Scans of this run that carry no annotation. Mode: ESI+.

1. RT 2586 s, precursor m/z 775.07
167.034 1000; 173.132 102; 175.133 562; 184.074 72; 233.174 183; 329.177 67; 369.800 65; 383.830 79; 427.821 68; 445.830 161; 461.826 69; 489.821 320; 490.829 117; 773.537 504

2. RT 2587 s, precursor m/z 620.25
165.971 152; 193.966 742; 211.977 1000; 226.008 202; 242.002 407; 244.018 141; 262.101 172; 269.997 226; 285.991 245; 288.080 159; 306.091 294; 323.094 471; 324.101 271; 338.132 352

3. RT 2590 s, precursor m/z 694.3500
149.023 1000; 157.122 439; 171.138 301; 175.133 813; 227.200 449; 233.175 353; 252.872 193; 328.904 396; 355.890 272; 356.898 382; 372.894 814; 382.878 495; 383.885 531; 502.898 180

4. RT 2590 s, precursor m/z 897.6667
149.023 788; 157.122 274; 175.133 475; 181.966 109; 221.961 1000; 222.965 110; 233.174 155; 239.972 837; 266.958 172; 282.952 338; 283.962 188; 300.963 164; 679.457 108; 737.507 113

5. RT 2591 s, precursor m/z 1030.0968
233.175 1000; 291.215 231; 299.061 98; 349.259 103; 355.070 101; 359.027 182; 413.267 391; 563.375 95; 737.500 115; 795.547 192; 853.582 220; 911.628 271; 969.671 89; 1027.703 293

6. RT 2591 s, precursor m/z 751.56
157.122 25; 175.133 53; 199.169 899; 200.173 120; 227.200 1000; 228.204 161; 233.175 23

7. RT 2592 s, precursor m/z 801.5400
167.034 916; 168.037 182; 169.039 21; 171.005 42; 189.015 52; 222.991 37; 279.158 24; 301.141 327; 335.116 60; 353.127 120; 413.266 1000; 483.132 50

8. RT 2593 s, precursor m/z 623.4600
165.971 157; 193.966 743; 211.977 1000; 226.008 191; 242.002 410; 244.018 179; 262.101 162; 269.997 206; 285.992 232; 288.080 194; 306.091 279; 323.094 360; 324.100 299; 338.133 343

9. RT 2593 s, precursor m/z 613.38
105.034 1000; 149.023 435; 193.977 282; 263.058 209; 306.102 395; 307.100 215; 316.013 377; 319.010 302; 323.982 249; 324.112 241; 341.993 766; 342.992 353; 344.990 241; 350.092 310

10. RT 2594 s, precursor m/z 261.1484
57.071 137; 71.086 137; 121.029 56; 149.023 1000; 150.027 94

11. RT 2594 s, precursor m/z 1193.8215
149.023 933; 150.027 274; 151.028 68; 167.034 102; 168.037 29; 171.005 106; 189.016 143; 301.141 477; 302.144 86; 413.266 1000; 414.269 259; 415.272 22

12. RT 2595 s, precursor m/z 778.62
167.034 1000; 175.133 393; 211.976 161; 233.174 181; 307.100 223; 317.010 277; 319.011 212; 324.979 166; 329.177 223; 342.990 422; 344.989 192; 351.089 276; 419.224 170; 437.105 278

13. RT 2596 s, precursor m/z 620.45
165.971 174; 193.966 819; 211.977 1000; 226.008 187; 242.002 460; 244.018 155; 262.101 161; 269.997 243; 285.991 276; 288.080 173; 306.090 322; 323.094 483; 324.101 351; 338.132 388

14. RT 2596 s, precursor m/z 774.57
167.034 1000; 173.133 84; 175.133 362; 211.977 98; 233.175 123; 263.057 76; 319.011 161; 321.007 79; 329.176 76; 344.992 107; 445.832 116; 457.116 103; 489.822 239; 490.826 92

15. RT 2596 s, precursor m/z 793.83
171.138 322; 175.133 111; 187.024 29; 199.169 894; 227.200 1000; 233.175 58; 255.232 486; 311.040 57; 329.050 90; 355.030 43; 363.941 29; 441.176 73; 442.177 31; 467.155 48

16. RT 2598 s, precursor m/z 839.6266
117.091 140; 149.023 1000; 150.027 34; 157.122 48; 167.034 111; 171.138 199; 172.141 22; 175.133 86; 199.169 34; 227.200 39; 233.175 28; 255.232 245; 256.235 41; 449.340 34

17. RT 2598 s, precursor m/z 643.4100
149.023 215; 165.971 165; 175.133 218; 193.966 714; 211.977 1000; 226.008 129; 242.002 256; 269.997 177; 285.992 204; 288.080 178; 306.090 275; 323.093 256; 324.100 252; 338.132 199

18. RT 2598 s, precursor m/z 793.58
171.138 542; 175.133 192; 187.024 54; 199.169 881; 227.200 1000; 233.174 94; 255.232 780; 311.040 97; 329.050 144; 355.030 78; 363.940 49; 441.176 107; 442.177 51; 467.155 84

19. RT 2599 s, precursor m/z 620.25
193.966 785; 211.977 1000; 226.008 192; 242.002 424; 262.101 186; 269.997 258; 285.992 293; 288.008 167; 288.080 214; 305.082 154; 306.091 333; 323.094 434; 324.101 333; 338.132 402

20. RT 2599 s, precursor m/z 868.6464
149.023 1000; 150.027 39; 157.122 55; 167.034 145; 175.133 112; 193.966 42; 211.977 91; 233.175 39; 257.004 28

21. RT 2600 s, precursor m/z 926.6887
149.023 677; 157.122 312; 175.133 590; 195.084 251; 233.174 191; 282.279 92; 299.061 89; 359.028 108; 404.207 103; 429.233 503; 430.236 380; 431.234 283; 537.310 1000; 538.314 247

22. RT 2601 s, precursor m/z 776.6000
167.034 1000; 175.133 102; 211.976 89; 241.180 183; 259.190 130; 307.099 117; 317.011 170; 324.978 95; 329.177 100; 342.990 196; 351.089 122; 437.103 185; 679.365 92; 774.542 242

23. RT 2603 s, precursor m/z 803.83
167.034 21; 171.005 44; 189.016 59; 301.141 347; 302.144 61; 353.127 27; 413.266 1000; 414.269 307; 415.272 39

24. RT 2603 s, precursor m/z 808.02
193.977 211; 306.102 449; 316.013 591; 317.013 194; 323.982 311; 324.112 252; 334.024 200; 341.993 1000; 342.993 296; 350.091 408; 414.269 306; 415.272 224; 436.107 358; 446.222 208

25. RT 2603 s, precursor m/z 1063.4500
227.200 292; 233.174 1000; 291.216 233; 299.061 240; 307.262 163; 353.126 164; 355.070 198; 359.028 681; 360.027 228; 361.026 97; 363.940 225; 367.269 140; 413.266 158; 425.143 147

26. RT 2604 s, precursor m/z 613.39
105.034 1000; 149.023 455; 193.977 288; 306.102 410; 307.101 204; 316.014 506; 317.012 222; 319.011 349; 323.982 269; 324.113 293; 341.993 791; 342.991 343; 344.990 258; 350.091 296

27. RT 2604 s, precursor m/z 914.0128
233.174 1000; 355.069 431; 359.029 368; 407.815 298; 425.827 657; 443.839 334; 477.385 334; 481.817 888; 523.389 413; 621.420 327; 737.506 297; 795.543 302; 853.577 314; 911.625 725

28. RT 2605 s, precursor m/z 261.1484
57.071 165; 71.086 154; 101.060 45; 111.044 47; 121.029 52; 129.055 33; 149.023 1000; 150.027 91

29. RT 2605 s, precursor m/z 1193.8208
149.023 1000; 150.027 304; 151.028 76; 167.034 109; 168.037 32; 171.005 96; 189.016 126; 301.141 472; 302.144 76; 413.266 948; 414.269 241; 415.272 22

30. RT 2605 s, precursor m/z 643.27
149.023 198; 165.971 182; 175.133 227; 193.966 751; 211.977 1000; 242.002 267; 255.962 134; 269.997 220; 285.991 181; 288.080 225; 306.091 304; 323.093 256; 324.101 310; 338.132 207

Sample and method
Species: Theonella swinhoei
MS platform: Q Exactive
Study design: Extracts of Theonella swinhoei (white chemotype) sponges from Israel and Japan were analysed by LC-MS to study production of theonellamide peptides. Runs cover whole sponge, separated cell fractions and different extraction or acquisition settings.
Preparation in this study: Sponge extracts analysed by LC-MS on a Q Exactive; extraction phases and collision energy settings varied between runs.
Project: Theonella swinhoei (white chemotype)
Accession: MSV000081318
